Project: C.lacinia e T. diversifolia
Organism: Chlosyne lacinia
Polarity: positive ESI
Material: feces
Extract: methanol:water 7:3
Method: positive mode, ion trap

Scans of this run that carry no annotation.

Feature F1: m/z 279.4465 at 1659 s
219.129,999
149.125,345
201.118,214
205.159,112
204.927,101
243.173,53
244.117,51
263.210,23
251.211,17
221.116,11

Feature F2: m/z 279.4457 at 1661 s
219.127,999
149.109,362
201.118,341
205.175,210
219.275,89
191.182,29
223.161,24
221.273,16
220.148,14

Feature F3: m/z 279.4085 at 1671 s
219.151,999
149.120,313
205.149,203
201.090,170
223.148,53
191.126,34
238.086,31
232.210,24
261.300,23
171.086,11

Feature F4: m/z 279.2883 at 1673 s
219.113,999
149.107,453
201.160,249
205.148,226
261.184,64
173.055,43
222.117,27
195.117,23
243.303,22

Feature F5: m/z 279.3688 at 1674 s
219.141,999
149.150,705
205.139,288
201.080,263
261.219,104
223.089,60
220.148,54
173.148,29
194.023,15

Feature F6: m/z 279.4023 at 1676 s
219.138,999
149.103,380
205.070,308
201.114,197
173.197,42
233.102,41
199.149,32
206.242,31
205.246,27
238.054,25
137.180,23

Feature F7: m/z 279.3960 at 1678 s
219.122,999
149.116,469
205.150,261
201.094,252
172.961,23
261.170,19
257.242,14
139.148,14
244.180,11
223.211,11

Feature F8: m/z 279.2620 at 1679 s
219.127,999
149.114,505
201.113,229
205.155,229
194.043,54
233.105,52
262.023,51
203.242,34
166.086,28
215.055,27
190.116,16
191.209,12

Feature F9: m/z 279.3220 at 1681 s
219.137,999
205.095,256
149.032,243
149.185,81
201.071,62
194.055,58
220.242,50
260.773,48
209.086,40
261.180,37
223.148,33
202.211,22
204.117,17
221.224,12

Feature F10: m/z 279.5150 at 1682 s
219.133,999
149.128,253
201.134,235
205.157,120
261.166,31
256.742,24
191.212,15

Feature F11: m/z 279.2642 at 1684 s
219.147,999
149.146,647
201.128,303
205.132,128
223.194,125
190.211,62
187.179,42
171.024,34
163.086,27
239.867,18
167.022,16
238.086,14

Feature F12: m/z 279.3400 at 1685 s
219.125,999
149.141,330
201.123,223
205.196,206
171.079,62
204.783,43
220.211,35
191.148,19
189.023,14
251.054,13
166.929,11

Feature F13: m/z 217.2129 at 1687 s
175.059,999
192.804,296
194.767,263
141.117,238
176.029,158
188.211,49
193.992,47

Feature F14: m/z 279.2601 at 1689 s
219.130,999
149.104,406
201.083,236
205.019,136
205.237,53
261.301,40
206.148,34
139.961,33
242.086,29
233.096,25
255.961,24
250.867,18
165.211,14
202.054,13

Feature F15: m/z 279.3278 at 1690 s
219.091,999
149.117,272
205.116,253
201.107,233
255.899,40
159.120,39
173.089,39
189.086,33
131.148,19
162.179,18
191.085,18
250.086,14
232.867,14
204.777,13

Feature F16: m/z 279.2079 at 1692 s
219.107,999
205.116,283
149.150,233
201.103,110
204.766,82
167.085,68
223.211,61
157.117,54
233.117,38
251.086,29
249.211,23
166.148,21
201.220,19

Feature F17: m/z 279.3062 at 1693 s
219.152,999
149.115,536
205.126,169
201.133,97
242.957,42
223.208,34
165.148,30
206.242,29
191.087,26
243.209,24
258.809,23
173.023,12

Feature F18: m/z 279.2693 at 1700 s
219.096,999
201.125,232
149.142,150
205.124,88
223.148,18
237.873,12

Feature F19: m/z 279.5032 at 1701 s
219.128,999
149.162,266
201.162,205
205.149,131
261.210,63
203.923,55
202.054,52
233.174,43
243.148,19
193.960,16
167.148,14

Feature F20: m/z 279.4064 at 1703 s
219.130,999
149.143,727
205.177,493
201.049,113
167.054,74
233.128,56
249.117,52
189.960,43
206.055,28
215.179,25
210.773,22
265.116,14
238.241,12

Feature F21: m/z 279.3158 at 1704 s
219.131,999
149.049,207
205.133,205
201.094,146
243.211,24
223.213,13
167.148,11
190.994,10

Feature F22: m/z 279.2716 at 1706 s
219.118,999
149.149,380
205.152,353
201.142,314
167.108,75
233.205,23
215.179,22
166.211,17

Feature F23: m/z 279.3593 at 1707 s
219.084,999
149.168,577
205.184,320
201.118,265
261.242,52
194.086,30
209.210,12
223.181,12
251.116,11

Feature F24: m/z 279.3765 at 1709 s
219.147,999
149.127,304
201.093,127
205.116,99
204.762,79
251.148,39
261.054,17
252.020,16

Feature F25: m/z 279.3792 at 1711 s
219.138,999
149.149,683
205.113,146
201.161,66
223.148,35
194.085,16
253.116,15

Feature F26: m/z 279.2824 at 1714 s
219.125,999
149.165,404
201.130,141
205.149,135
204.837,46
233.143,43
242.024,39
237.975,37
223.162,31
161.149,23
261.211,21
230.148,13
202.148,10

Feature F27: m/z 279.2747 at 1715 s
219.106,999
149.137,432
201.177,120
205.058,79
191.211,70
204.801,47
205.261,40

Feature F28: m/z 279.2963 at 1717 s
219.095,999
149.095,343
205.125,197
201.096,115
220.023,50
226.992,46
257.276,19
187.180,14
260.899,10

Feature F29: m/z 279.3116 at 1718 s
219.113,999
149.080,417
201.114,377
205.177,80
223.231,47
238.023,37
243.273,32
222.210,18
261.929,16
218.153,16
221.116,14
194.023,11

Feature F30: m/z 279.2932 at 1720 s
219.133,999
149.135,372
201.111,146
204.924,88
205.204,69
192.086,50
275.084,35
261.245,20
203.241,19
201.254,15
233.210,10
